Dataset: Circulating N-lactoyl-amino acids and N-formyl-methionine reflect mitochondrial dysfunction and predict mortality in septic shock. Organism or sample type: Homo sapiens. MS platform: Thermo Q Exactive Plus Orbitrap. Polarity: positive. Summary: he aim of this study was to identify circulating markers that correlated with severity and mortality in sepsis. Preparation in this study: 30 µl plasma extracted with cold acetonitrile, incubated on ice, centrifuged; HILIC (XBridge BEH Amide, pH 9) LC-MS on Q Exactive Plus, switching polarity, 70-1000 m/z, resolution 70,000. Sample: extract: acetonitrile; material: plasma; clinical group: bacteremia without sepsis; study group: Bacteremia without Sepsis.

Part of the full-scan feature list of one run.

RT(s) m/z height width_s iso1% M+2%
220 141.999 7.7e4 7 - -
220 286.076 7.5e4 24 - -
220 311.548 7.3e4 9 - -
220 713.093 6.4e4 12 - -
220 364.551 6.2e4 9 - -
220 344.243 6.0e4 7 - -
220 581.239 5.7e4 34 - -
220 383.331 5.7e4 6 - -
221 342.044 1.3e6 18 - -
221 319.165 1.2e6 8 16 -
221 199.083 1.2e6 11 7 -
221 100.051 1.1e6 8 4 13
221 177.043 1.0e6 20 - -
221 181.072 9.4e5 10 7 -
221 285.047 8.3e5 18 - -
221 148.043 6.4e5 11 - -
221 530.296 6.0e5 6 24 -
221 478.197 4.5e5 11 36 -
221 243.134 3.9e5 11 13 -
221 157.072 3.0e5 10 - -
221 344.041 2.9e5 20 - -
221 158.154 2.9e5 5 - -
221 296.149 2.7e5 7 - -
221 550.062 2.4e5 23 - -
221 339.048 2.2e5 17 - -
221 289.041 1.8e5 18 - -
221 232.043 1.7e5 29 - -
221 452.045 1.4e5 21 - -
221 341.044 1.2e5 20 - -
221 873.075 1.2e5 16 - -
221 81.034 1.1e5 17 - -
221 337.051 1.0e5 16 - -
221 88.063 8.9e4 22 - -
221 312.547 7.9e4 17 - -
221 723.052 7.9e4 23 - -
221 176.071 7.5e4 5 - -
221 251.039 6.9e4 15 - -
221 442.155 6.1e4 10 - -
222 448.051 1.3e6 15 - -
222 84.044 1.2e6 6 - -
222 248.092 1.2e6 5 16 -
222 391.053 1.1e6 18 - -
222 393.050 1.1e6 18 - -
222 499.056 9.7e5 15 - -
222 129.066 8.4e5 6 - -
222 247.108 7.8e5 5 - -
222 497.059 7.5e5 15 - -
222 147.076 6.9e5 5 - -
222 501.053 6.8e5 15 - -
222 552.059 6.0e5 15 - -
222 707.076 5.9e5 24 9 -
222 136.076 5.5e5 6 - -
222 170.045 5.3e5 5 - -
222 283.050 5.2e5 18 - -
222 450.048 5.1e5 20 - -
222 389.056 4.7e5 21 - -
222 554.057 4.3e5 20 48 51
222 553.058 4.3e5 15 - -
222 412.305 3.7e5 6 - -
222 266.116 3.5e5 6 - -
222 181.038 3.2e5 20 - -
222 503.050 3.1e5 15 - -
222 79.228 3.1e5 18 - -
222 551.061 2.9e5 17 - -
222 79.006 2.3e5 17 - -
222 79.450 2.3e5 16 - -
222 124.039 2.1e5 15 - -
222 95.013 2.1e5 6 - -
222 171.076 1.9e5 6 - -
222 605.061 1.9e5 15 39 108
222 101.071 1.5e5 12 - -
222 658.066 1.4e5 27 - -
222 310.128 1.3e5 7 - -
222 447.051 1.3e5 15 - -
222 79.672 1.2e5 20 - -
222 874.074 1.2e5 18 - -
222 341.247 1.1e5 4 - -
222 505.048 1.1e5 14 - -
222 78.784 1.1e5 20 - -
222 92.058 1.0e5 7 - -
222 368.243 1.0e5 5 - -
222 656.069 9.7e4 16 - -
222 603.064 9.1e4 23 - -
222 301.216 8.2e4 11 - -
222 234.041 8.0e4 20 - -
222 420.550 7.9e4 7 - -
222 196.067 7.3e4 16 - -
222 549.064 5.6e4 9 - -
223 304.129 1.3e6 5 14 -
223 179.041 1.0e6 20 - -
223 442.059 7.1e5 18 - -
223 74.096 6.7e5 8 - -
223 287.044 5.8e5 18 - -
223 395.047 5.8e5 21 - -
223 721.055 3.9e5 20 - -
223 495.062 2.9e5 15 - -
223 76.039 2.5e5 12 - -
223 404.228 2.3e5 5 - -
223 456.332 2.1e5 6 - -
223 660.064 2.1e5 11 - -
223 205.064 1.8e5 7 - -
223 397.044 1.8e5 18 - -
223 376.160 1.6e5 6 - -
223 662.060 1.6e5 12 - -
223 230.046 1.5e5 18 - -
223 445.054 1.4e5 16 - -
223 404.101 1.4e5 5 - -
223 609.056 1.2e5 23 - -
223 198.043 1.0e5 5 - -
223 118.050 8.9e4 11 - -
223 166.086 8.7e4 16 - -
223 876.071 8.5e4 24 55 -
223 664.057 8.1e4 14 - -
223 392.155 7.3e4 7 - -
223 93.065 6.0e4 16 - -
223 194.070 5.8e4 20 - -
224 313.164 7.9e5 6 16 -
224 127.050 6.1e5 7 7 -
224 144.066 5.3e5 15 11 -
224 114.055 5.2e5 10 - -
224 182.081 3.6e5 17 - -
224 224.092 3.5e5 5 - -
224 160.097 3.3e5 5 - -
224 126.022 2.8e5 6 - -
224 137.133 2.5e5 21 - -
224 167.107 2.5e5 6 - -
224 295.154 2.4e5 5 - -
224 331.175 2.3e5 6 - -
224 185.117 2.2e5 6 - -
224 168.066 2.1e5 8 - -
224 174.076 2.1e5 5 - -
224 183.065 2.0e5 4 - -
224 159.076 1.8e5 11 - -
224 155.045 1.4e5 4 - -
224 120.011 1.3e5 30 - -
224 158.081 1.3e5 20 - -
224 98.060 1.3e5 15 - -
224 128.045 1.3e5 12 - -
224 168.033 1.2e5 5 - -
224 100.039 1.1e5 16 - -
224 277.143 1.0e5 5 - -
224 219.174 9.1e4 10 - -
224 201.164 9.0e4 10 - -
224 90.055 8.8e4 19 - -
224 83.086 8.1e4 5 - -
224 333.206 7.1e4 5 - -
224 113.071 6.5e4 34 - -
224 154.061 6.2e4 22 - -
224 536.133 6.2e4 7 - -
224 149.096 5.9e4 16 - -
226 187.071 1.3e6 11 11 -
226 170.117 1.2e6 5 - -
226 182.048 9.6e5 4 - -
226 255.098 7.0e5 4 - -
226 97.076 6.8e5 10 - -
226 204.087 6.3e5 5 - -
226 114.091 5.1e5 49 - -
226 141.066 4.8e5 7 - -
226 186.076 4.7e5 6 - -
226 269.159 4.5e5 4 - -
226 170.058 4.4e5 8 - -
226 188.128 4.0e5 5 - -
226 337.176 3.8e5 8 16 -
226 170.970 3.8e5 8 - -
226 153.041 2.6e5 10 - -
226 258.170 2.6e5 10 - -
226 163.075 2.5e5 6 - -
226 142.123 2.4e5 5 - -
226 171.138 2.0e5 11 - -
226 86.060 1.9e5 10 - -
226 113.060 1.9e5 5 - -
226 160.060 1.5e5 5 - -
226 81.070 1.4e5 12 - -
226 144.982 1.3e5 60 - -
226 265.144 1.3e5 8 - -
226 109.101 1.3e5 12 - -
226 95.060 1.3e5 13 - -
226 238.107 1.3e5 5 - -
226 217.107 1.1e5 6 - -
226 190.144 9.4e4 13 - -
226 393.223 9.3e4 8 - -
226 361.166 9.1e4 7 - -
226 102.066 9.0e4 10 - -
226 135.080 8.6e4 19 - -
226 126.055 8.1e4 19 - -
226 154.050 7.7e4 11 - -
226 190.107 6.8e4 34 - -
226 121.101 6.4e4 16 - -
227 153.127 1.4e6 8 12 -
227 258.081 8.4e5 6 - -
227 271.092 5.5e5 8 15 -
227 175.071 4.2e5 8 - -
227 301.118 3.2e5 14 - -
227 205.033 2.2e5 7 - -
227 257.085 1.8e5 6 - -
227 229.155 1.5e5 5 - -
227 256.224 1.4e5 7 - -
227 269.149 1.3e5 8 - -
227 278.033 1.1e5 5 - -
227 337.252 9.1e4 5 - -
227 174.113 9.0e4 7 - -
227 230.102 8.7e4 6 - -
227 250.144 5.7e4 8 - -
228 121.028 1.4e6 5 - -
228 135.117 9.4e5 8 12 -
228 347.170 8.8e5 10 20 -
228 357.075 7.1e5 5 12 -
228 311.149 7.0e5 7 21 -
228 196.061 5.8e5 5 - -
228 107.086 5.7e5 7 - -
228 522.154 4.6e5 7 29 -
228 254.220 4.3e5 7 - -
228 181.086 3.9e5 6 - -
228 329.159 3.5e5 7 - -
228 85.028 3.2e5 11 - -
228 95.086 2.1e5 14 - -
228 150.113 2.0e5 4 - -
228 93.070 1.9e5 12 - -
228 249.114 1.5e5 6 - -
228 181.043 1.5e5 7 - -
228 253.128 1.4e5 8 - -
228 388.124 1.3e5 5 - -
228 323.171 1.2e5 16 - -
228 187.097 1.1e5 11 - -
228 283.154 1.1e5 5 - -
228 380.191 1.0e5 11 - -
228 282.033 1.0e5 5 - -
228 105.070 8.3e4 11 - -
228 293.138 7.8e4 8 - -
228 286.140 7.5e4 6 - -
228 254.147 7.0e4 5 - -
228 376.269 6.2e4 11 - -
228 151.112 6.1e4 7 - -
228 131.082 5.6e4 13 - -
229 186.113 9.4e5 13 10 -
229 512.270 4.5e5 6 - -
229 243.069 4.4e5 6 - -
229 180.102 3.8e5 10 - -
229 252.125 3.1e5 7 - -
229 120.044 3.0e5 6 - -
229 184.061 2.9e5 5 - -
229 284.151 2.4e5 6 - -
229 633.255 2.1e5 7 33 -
229 138.055 1.9e5 11 - -
229 227.039 1.6e5 7 - -
229 87.044 1.5e5 6 - -
229 132.102 1.3e5 10 - -
229 141.018 1.3e5 10 - -
229 140.082 1.3e5 15 - -
229 269.059 1.1e5 5 - -
229 175.108 1.1e5 8 - -
229 511.374 1.0e5 7 - -
229 189.069 9.4e4 8 - -
229 153.030 8.5e4 6 - -
229 274.147 6.8e4 5 - -
229 172.077 6.5e4 5 - -
229 145.050 5.8e4 8 - -
230 538.149 1.4e6 8 31 -
230 128.071 1.0e6 8 - -
230 374.109 8.2e5 6 - -
230 269.139 6.6e5 6 - -
230 252.113 6.4e5 6 - -
230 373.113 3.8e5 6 - -
230 235.098 3.4e5 6 - -
230 310.201 2.2e5 10 - -
230 99.055 2.0e5 39 - -
230 322.043 2.0e5 6 - -
230 217.088 1.8e5 5 - -
230 345.154 1.6e5 11 - -
230 285.123 1.3e5 17 - -
230 305.247 1.1e5 7 - -
230 272.070 1.1e5 7 - -
230 221.092 1.1e5 10 - -
230 159.063 1.0e5 11 - -
230 297.135 1.0e5 5 - -
230 250.079 9.9e4 10 - -
230 155.070 9.2e4 29 - -
230 327.144 8.0e4 10 - -
230 202.050 6.2e4 5 - -
230 268.102 5.6e4 7 - -
231 100.112 9.5e5 7 7 -
231 266.139 8.4e5 7 16 -
231 299.139 7.7e5 13 17 -
231 162.055 7.5e5 5 - -
231 488.298 5.5e5 10 30 -
231 206.118 4.4e5 8 14 -
231 131.070 2.3e5 6 - -
231 118.065 2.2e5 12 - -
231 212.113 2.2e5 7 - -
231 450.176 2.1e5 6 - -
231 194.102 1.8e5 8 - -
231 100.022 1.8e5 7 - -
231 165.091 1.4e5 7 - -
231 516.317 1.4e5 7 - -
231 185.056 1.4e5 12 - -
231 167.091 1.3e5 5 - -
231 274.119 1.3e5 5 - -
231 504.272 1.2e5 10 - -
231 287.237 1.1e5 10 - -
231 183.102 1.1e5 14 - -
231 198.051 1.0e5 11 - -
231 279.159 8.8e4 14 - -
231 141.055 8.1e4 8 - -
231 254.824 6.9e4 6 - -
231 239.106 6.5e4 7 - -
231 598.266 6.2e4 9 - -
231 284.116 6.0e4 24 - -
233 298.115 8.0e5 5 - -
233 80.948 7.7e5 12 - -
233 166.072 4.4e5 6 - -
233 269.088 4.3e5 5 - -
233 337.142 3.9e5 10 14 -
233 404.228 3.2e5 6 - -
233 82.945 3.2e5 11 - -
233 104.071 2.9e5 23 - -
233 646.416 2.9e5 5 36 -
233 201.051 2.6e5 10 - -
233 300.057 2.5e5 5 - -
233 378.176 2.1e5 6 - -
233 510.281 2.0e5 6 22 -
233 96.922 1.9e5 12 - -
233 513.300 1.8e5 5 43 -
233 257.226 1.8e5 4 - -
233 222.076 1.7e5 7 - -
233 172.097 1.7e5 10 - -
233 549.321 1.6e5 6 - -
233 408.179 1.6e5 8 - -
233 651.372 1.6e5 5 - -
233 111.055 1.5e5 23 - -
233 498.270 1.4e5 5 - -
233 89.035 1.3e5 11 - -
233 524.369 1.3e5 10 - -
233 162.022 1.1e5 4 - -
233 196.865 1.1e5 11 - -
233 180.087 1.0e5 8 - -
233 138.907 1.0e5 10 - -
233 288.119 1.0e5 5 - -
233 95.049 9.2e4 6 - -
233 198.862 8.8e4 12 - -
233 256.821 8.1e4 9 - -
233 179.037 7.7e4 6 - -
233 112.896 7.6e4 7 - -
233 364.142 7.1e4 14 - -
233 164.038 6.7e4 13 - -
233 159.066 6.6e4 5 - -
233 392.228 6.0e4 7 - -
233 250.988 5.7e4 7 - -
233 178.053 5.6e4 6 - -
233 146.980 5.6e4 33 - -
233 716.025 5.6e4 5 - -
233 286.112 5.5e4 8 - -
234 197.102 1.1e6 5 - -
234 162.058 5.8e5 7 - -
234 369.152 5.7e5 7 18 -
234 245.096 5.3e5 6 - -
234 275.091 4.2e5 7 - -
234 251.075 3.8e5 10 - -
234 249.021 3.8e5 7 - -
234 552.162 2.6e5 6 32 -
234 189.087 2.3e5 6 - -
234 75.055 2.1e5 43 - -
234 179.091 2.1e5 4 - -
234 172.072 2.0e5 6 - -
234 207.138 1.7e5 4 - -
234 379.065 1.7e5 7 - -
234 155.045 1.7e5 6 - -
234 143.070 1.7e5 5 - -
234 129.055 1.6e5 6 - -
234 298.167 1.2e5 8 - -
234 287.101 1.2e5 11 - -
234 248.025 1.1e5 5 - -
234 274.094 9.6e4 7 - -
234 343.006 9.5e4 7 - -
234 74.060 8.7e4 43 - -
234 142.061 8.6e4 29 - -
234 98.071 8.5e4 35 - -
234 378.068 8.0e4 6 - -
234 293.047 7.6e4 6 - -
234 345.003 7.0e4 5 - -
234 263.139 6.7e4 5 - -
234 184.097 6.1e4 5 - -
234 536.251 6.0e4 11 - -
234 291.119 5.6e4 6 - -
235 220.129 9.0e5 5 - -
235 390.194 7.9e5 10 22 -
235 217.068 3.8e5 11 - -
235 291.068 3.5e5 6 - -
235 145.032 3.5e5 7 - -
235 366.212 1.9e5 6 - -
235 275.111 1.1e5 5 - -
235 320.097 8.2e4 4 - -
235 97.065 8.2e4 11 - -
235 307.043 7.9e4 5 - -
235 208.100 7.7e4 5 - -
235 290.071 7.3e4 5 - -
235 88.022 6.8e4 9 - -
235 194.054 6.8e4 6 - -
235 274.165 6.0e4 6 - -
235 140.904 5.8e4 6 - -
236 170.081 1.0e6 7 8 -
